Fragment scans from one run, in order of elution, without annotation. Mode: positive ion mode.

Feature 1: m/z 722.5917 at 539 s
Ion m/z|rel. int.
105.074|0.058
211.136|0.060
283.262|0.293
284.261|0.096
383.147|0.067
685.434|1.000
686.438|0.237
719.657|0.136
720.393|0.074
720.635|0.110

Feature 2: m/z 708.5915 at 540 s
Ion m/z|rel. int.
327.077|0.206
365.137|0.799
366.140|0.122
383.142|0.344
439.202|0.403
440.206|0.093
495.266|0.178
663.455|1.000
664.459|0.405
665.454|0.109

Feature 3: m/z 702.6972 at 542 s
Ion m/z|rel. int.
163.078|0.082
243.094|0.105
245.229|0.099
269.250|0.082
309.278|0.528
310.280|0.128
312.292|0.082
365.135|1.000
699.509|0.074
700.525|0.112

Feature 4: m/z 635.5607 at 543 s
Ion m/z|rel. int.
115.114|0.383
117.093|0.557
211.096|0.443
269.718|0.617
283.260|0.443
626.971|1.000
627.482|0.722
632.515|0.670
632.582|0.861
633.569|0.531

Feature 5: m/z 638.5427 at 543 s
Ion m/z|rel. int.
115.114|0.170
173.152|0.216
214.154|0.170
626.974|0.286
627.475|0.272
635.493|0.870
635.986|1.000
636.491|0.793
636.809|0.203
638.537|0.608

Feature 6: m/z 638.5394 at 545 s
Ion m/z|rel. int.
115.114|0.190
117.090|0.174
173.153|0.277
626.971|0.292
627.478|0.268
629.453|0.179
635.488|1.000
635.990|0.998
636.493|0.721
636.995|0.250

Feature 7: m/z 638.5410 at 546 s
Ion m/z|rel. int.
115.111|0.109
173.152|0.191
243.179|0.097
626.973|0.166
627.476|0.109
629.446|0.129
635.489|0.940
635.989|1.000
636.494|0.638
636.991|0.189

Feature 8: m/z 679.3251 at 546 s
Ion m/z|rel. int.
283.262|0.082
327.075|0.081
337.104|0.605
338.105|0.131
365.137|1.000
366.138|0.195
383.142|0.074
439.204|0.124
663.449|0.157
664.452|0.137

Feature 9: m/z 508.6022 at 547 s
Ion m/z|rel. int.
133.084|0.511
209.122|0.578
231.058|0.533
256.262|1.000
284.298|0.689
297.296|0.578
326.342|0.667
337.106|0.645
371.305|0.511
433.446|0.578

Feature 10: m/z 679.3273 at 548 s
Ion m/z|rel. int.
283.265|0.095
337.105|0.521
338.106|0.173
339.107|0.033
365.136|1.000
366.141|0.252
383.142|0.039
663.453|0.107
676.608|0.059
677.607|0.042

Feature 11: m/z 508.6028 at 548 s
Ion m/z|rel. int.
208.912|0.647
231.055|0.618
236.237|0.588
256.262|1.000
257.270|0.618
265.276|0.647
337.097|0.942
392.751|0.706
465.368|0.618
490.473|0.706

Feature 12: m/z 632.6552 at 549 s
Ion m/z|rel. int.
115.111|0.426
173.152|1.000
175.131|0.266
231.196|0.445
233.175|0.341
269.719|0.447
283.262|0.421
289.238|0.367
298.741|0.212
347.283|0.250

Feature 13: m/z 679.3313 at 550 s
Ion m/z|rel. int.
283.262|0.108
284.269|0.037
337.105|0.589
338.106|0.104
365.135|1.000
366.139|0.262
367.141|0.038
663.447|0.048
676.616|0.063
677.607|0.047

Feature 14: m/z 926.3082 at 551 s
Ion m/z|rel. int.
115.112|0.080
117.091|0.066
173.154|0.111
233.172|0.064
309.277|0.055
311.280|0.067
922.007|1.000
922.742|0.118
923.015|0.598
924.004|0.173

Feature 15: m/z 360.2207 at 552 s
Ion m/z|rel. int.
105.033|0.296
106.039|0.048
149.061|0.027
163.076|1.000
164.078|0.109
192.945|0.021
230.997|0.021
265.979|0.021
306.277|0.023
358.315|0.022

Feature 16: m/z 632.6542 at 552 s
Ion m/z|rel. int.
115.111|0.193
173.151|0.340
175.132|0.290
231.198|0.202
233.174|0.307
283.262|1.000
284.268|0.286
298.736|0.214
405.316|0.156
626.979|0.156

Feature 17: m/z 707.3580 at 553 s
Ion m/z|rel. int.
109.099|0.056
165.087|0.037
269.249|0.079
270.255|0.045
283.261|0.077
310.280|0.034
365.136|1.000
366.137|0.336
703.621|0.047
704.636|0.087

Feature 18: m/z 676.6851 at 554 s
Ion m/z|rel. int.
283.262|0.252
284.266|0.051
337.104|0.405
338.106|0.071
365.135|1.000
366.139|0.140
477.375|0.029
663.460|0.056
673.507|0.032
674.585|0.064

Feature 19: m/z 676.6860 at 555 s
Ion m/z|rel. int.
163.073|0.044
241.215|0.043
281.245|0.036
283.264|0.242
284.265|0.087
337.104|0.503
338.109|0.088
365.134|1.000
366.139|0.167
674.598|0.047

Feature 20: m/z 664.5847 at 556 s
Ion m/z|rel. int.
117.092|0.783
233.173|1.000
337.107|0.683
353.077|0.900
495.266|0.833
656.498|0.933
656.548|0.766
657.010|0.816
658.474|0.766
661.604|0.833

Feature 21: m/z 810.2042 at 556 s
Ion m/z|rel. int.
117.088|0.261
173.154|0.465
175.131|0.185
281.246|0.382
283.264|1.000
284.262|0.217
365.138|0.319
499.351|0.210
807.692|0.198
808.690|0.599

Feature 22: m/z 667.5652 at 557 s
Ion m/z|rel. int.
115.113|0.139
173.154|0.269
231.193|0.117
656.496|0.137
658.472|0.188
663.546|0.162
664.507|0.975
665.008|1.000
665.509|0.667
666.013|0.222

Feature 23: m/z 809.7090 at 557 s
Ion m/z|rel. int.
115.112|0.364
117.089|0.568
173.152|0.830
231.198|0.390
233.174|0.288
283.263|1.000
284.266|0.449
309.276|0.305
365.133|0.458
369.265|0.254

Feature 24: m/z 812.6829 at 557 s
Ion m/z|rel. int.
117.089|0.180
159.143|0.171
173.152|0.185
283.262|0.266
365.137|0.356
503.354|0.176
809.610|0.919
810.115|1.000
810.611|0.716
811.123|0.387

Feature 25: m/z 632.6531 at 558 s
Ion m/z|rel. int.
95.091|0.121
233.177|0.190
277.231|0.107
281.248|0.255
283.263|1.000
284.264|0.179
433.349|0.131
434.351|0.100
615.560|0.103
630.560|0.110

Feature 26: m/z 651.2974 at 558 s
Ion m/z|rel. int.
141.112|0.055
173.153|0.040
337.104|1.000
338.109|0.295
339.109|0.112
340.106|0.028
361.232|0.040
647.775|0.041
648.524|0.026
649.538|0.086

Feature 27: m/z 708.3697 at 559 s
Ion m/z|rel. int.
232.197|0.043
269.250|0.058
281.245|0.044
365.136|1.000
366.138|0.237
367.134|0.044
663.462|0.043
669.981|0.046
705.613|0.050
706.630|0.058

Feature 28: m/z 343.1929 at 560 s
Ion m/z|rel. int.
91.994|0.048
105.033|0.271
163.074|1.000
164.077|0.115
191.064|0.046
203.039|0.052
261.118|0.046
271.202|0.050
309.210|0.048
311.209|0.052

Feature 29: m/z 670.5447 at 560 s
Ion m/z|rel. int.
115.111|0.041
117.091|0.061
173.154|0.058
231.192|0.034
658.474|0.033
666.984|0.724
667.489|1.000
667.989|0.508
668.492|0.222
668.989|0.104

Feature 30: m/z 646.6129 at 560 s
Ion m/z|rel. int.
117.091|0.239
141.111|0.159
173.156|0.140
253.217|0.216
281.250|0.176
282.255|0.176
283.261|0.163
297.280|0.173
337.105|1.000
644.594|0.432

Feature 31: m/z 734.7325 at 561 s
Ion m/z|rel. int.
255.231|1.000
269.249|0.180
283.261|0.408
284.272|0.193
290.730|0.091
303.901|0.095
311.294|0.190
647.544|0.098
648.547|0.105
731.565|0.108

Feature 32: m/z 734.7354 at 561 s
Ion m/z|rel. int.
255.231|1.000
256.237|0.340
283.262|0.699
284.258|0.330
311.292|0.207
323.223|0.153
367.940|0.128
589.475|0.138
717.623|0.133
732.572|0.177

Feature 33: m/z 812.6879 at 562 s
Ion m/z|rel. int.
115.112|0.073
116.113|0.065
117.091|0.094
173.155|0.207
283.264|0.101
808.674|0.100
809.612|0.815
810.114|1.000
810.615|0.816
811.118|0.213

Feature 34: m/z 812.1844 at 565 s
Ion m/z|rel. int.
115.111|0.074
173.155|0.075
231.197|0.053
283.262|0.146
284.263|0.055
365.135|0.182
808.681|0.079
809.613|0.809
810.116|1.000
810.616|0.465

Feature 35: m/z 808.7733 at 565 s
Ion m/z|rel. int.
173.153|1.000
174.152|0.374
241.199|0.313
243.176|0.422
270.223|0.337
283.262|0.711
289.235|0.554
327.768|0.548
365.135|0.554
801.597|0.470

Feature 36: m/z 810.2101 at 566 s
Ion m/z|rel. int.
115.111|0.646
117.091|0.358
173.153|0.799
231.196|0.633
233.173|0.227
281.244|0.306
283.262|1.000
284.267|0.367
365.136|0.231
808.686|0.925

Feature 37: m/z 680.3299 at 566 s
Ion m/z|rel. int.
283.264|0.022
337.104|0.494
338.107|0.111
339.110|0.036
365.136|1.000
366.140|0.210
367.143|0.034
495.264|0.028
677.492|0.022

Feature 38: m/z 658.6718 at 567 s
Ion m/z|rel. int.
199.174|0.145
267.231|0.327
269.243|0.160
281.246|0.292
283.257|0.164
307.261|0.120
309.277|1.000
402.223|0.113
641.568|0.208
642.586|0.113

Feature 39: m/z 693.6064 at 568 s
Ion m/z|rel. int.
115.113|0.370
173.154|0.522
255.229|1.000
256.235|0.587
297.281|0.337
309.277|0.348
353.082|0.359
381.109|0.446
685.531|0.359
692.028|0.565

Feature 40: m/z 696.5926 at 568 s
Ion m/z|rel. int.
173.152|0.250
189.169|0.245
337.104|0.279
381.111|0.206
685.010|0.314
685.517|0.216
693.529|0.946
694.029|1.000
694.531|0.598
695.041|0.250

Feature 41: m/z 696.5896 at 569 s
Ion m/z|rel. int.
173.156|0.192
231.195|0.163
283.277|0.095
381.111|0.100
685.022|0.186
685.521|0.088
693.530|1.000
694.032|0.817
694.532|0.783
695.034|0.124

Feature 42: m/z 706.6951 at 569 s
Ion m/z|rel. int.
141.119|0.041
227.198|0.048
255.232|0.110
269.245|0.046
283.262|0.146
309.280|0.118
365.136|1.000
366.140|0.230
367.146|0.042
703.624|0.073

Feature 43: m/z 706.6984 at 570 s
Ion m/z|rel. int.
228.212|0.034
269.245|0.038
283.263|0.118
284.265|0.035
309.275|0.065
365.135|1.000
366.139|0.228
367.144|0.050
702.625|0.063
703.624|0.041

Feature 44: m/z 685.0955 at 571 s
Ion m/z|rel. int.
173.154|1.000
231.197|0.543
289.235|0.391
327.758|0.558
330.239|0.355
338.110|0.493
366.146|0.493
681.531|0.398
682.624|0.558
683.174|0.543

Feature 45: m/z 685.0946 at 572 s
Ion m/z|rel. int.
115.112|0.639
173.154|1.000
231.192|0.771
243.170|0.699
269.719|0.856
338.106|0.699
366.138|0.988
367.140|0.651
682.616|0.988
682.830|0.675

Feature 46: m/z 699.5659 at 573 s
Ion m/z|rel. int.
115.111|0.120
173.155|0.144
309.280|0.198
311.283|0.054
687.494|0.065
696.008|0.871
696.510|1.000
697.012|0.682
697.515|0.245
698.004|0.065

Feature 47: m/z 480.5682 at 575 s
Ion m/z|rel. int.
141.113|1.000
142.116|0.483
177.093|0.416
203.175|0.303
221.135|0.236
239.153|0.236
262.102|0.247
391.342|0.292
462.268|0.258
465.381|0.382

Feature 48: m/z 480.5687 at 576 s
Ion m/z|rel. int.
116.106|0.197
141.113|1.000
142.119|0.189
149.132|0.197
243.944|0.339
256.262|0.433
267.141|0.299
435.367|0.268
465.368|0.283
478.459|0.197

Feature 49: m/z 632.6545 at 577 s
Ion m/z|rel. int.
241.220|0.195
281.249|0.134
283.264|1.000
284.265|0.410
291.154|0.180
433.345|0.195
614.472|0.100
615.561|0.103
616.570|0.107
629.519|0.096

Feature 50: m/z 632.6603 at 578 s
Ion m/z|rel. int.
241.217|0.112
269.250|0.196
283.262|1.000
284.262|0.215
297.277|0.176
341.279|0.128
433.350|0.196
615.574|0.151
630.495|0.125
630.564|0.099

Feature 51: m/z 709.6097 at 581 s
Ion m/z|rel. int.
265.253|0.037
269.247|0.029
309.279|0.152
353.328|0.032
365.136|1.000
366.137|0.314
367.144|0.048
579.367|0.021
707.571|0.051
708.042|0.028

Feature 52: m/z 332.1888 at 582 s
Ion m/z|rel. int.
105.034|0.165
106.038|0.027
149.059|1.000
150.062|0.101
299.198|0.024

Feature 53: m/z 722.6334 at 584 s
Ion m/z|rel. int.
115.111|0.414
116.118|0.270
117.092|0.266
173.153|0.446
231.195|0.257
283.263|1.000
284.265|0.410
714.535|0.522
719.535|0.275
720.633|0.716

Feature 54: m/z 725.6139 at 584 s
Ion m/z|rel. int.
115.110|0.172
117.092|0.137
173.154|0.114
175.134|0.068
347.279|0.087
714.040|0.149
722.552|1.000
723.049|0.789
723.557|0.461
724.054|0.239

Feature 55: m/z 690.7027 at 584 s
Ion m/z|rel. int.
255.233|1.000
269.244|0.247
283.265|0.889
295.260|0.191
309.279|0.420
310.279|0.210
356.798|0.191
673.645|0.191
687.507|0.241
688.516|0.315

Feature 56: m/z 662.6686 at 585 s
Ion m/z|rel. int.
117.092|0.226
185.138|0.230
227.197|0.277
243.171|0.212
255.231|0.410
269.252|0.240
281.244|0.235
283.264|1.000
284.265|0.383
660.594|0.217

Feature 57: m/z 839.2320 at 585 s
Ion m/z|rel. int.
115.108|0.540
117.091|1.000
173.150|0.892
175.140|0.540
227.196|0.581
231.195|0.500
233.175|0.703
310.283|0.500
836.705|0.838
837.623|0.567

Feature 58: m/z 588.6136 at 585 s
Ion m/z|rel. int.
99.047|0.083
149.098|0.086
226.950|0.103
283.263|1.000
284.272|0.197
295.258|0.155
389.322|0.252
571.525|0.097
572.542|0.090
586.491|0.100

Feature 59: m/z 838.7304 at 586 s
Ion m/z|rel. int.
115.114|1.000
173.153|0.831
175.133|0.422
233.174|0.506
269.246|0.482
299.742|0.422
834.694|0.458
835.695|0.771
836.643|0.422
836.667|0.482

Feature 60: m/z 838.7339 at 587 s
Ion m/z|rel. int.
115.111|0.416
117.091|0.465
173.153|1.000
175.129|0.327
269.246|0.356
309.276|0.406
311.294|0.435
834.704|0.406
835.606|0.376
835.662|0.515

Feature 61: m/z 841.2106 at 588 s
Ion m/z|rel. int.
115.111|0.213
117.091|0.128
173.151|0.312
174.159|0.200
175.133|0.144
185.138|0.116
233.175|0.131
838.639|0.888
839.142|1.000
839.637|0.575

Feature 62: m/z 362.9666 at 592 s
Ion m/z|rel. int.
105.034|0.366
115.062|0.107
151.105|0.098
158.967|0.161
162.999|0.089
163.075|1.000
164.080|0.254
186.953|0.098
226.954|0.196
243.099|0.214

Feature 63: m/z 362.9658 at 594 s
Ion m/z|rel. int.
105.034|0.729
106.045|0.180
132.929|0.156
140.920|0.164
163.076|1.000
164.076|0.598
206.125|0.180
233.072|0.188
290.279|0.221
316.260|0.172

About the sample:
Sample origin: Homo sapiens
Instrument: maXis
Material: skin swab
Study: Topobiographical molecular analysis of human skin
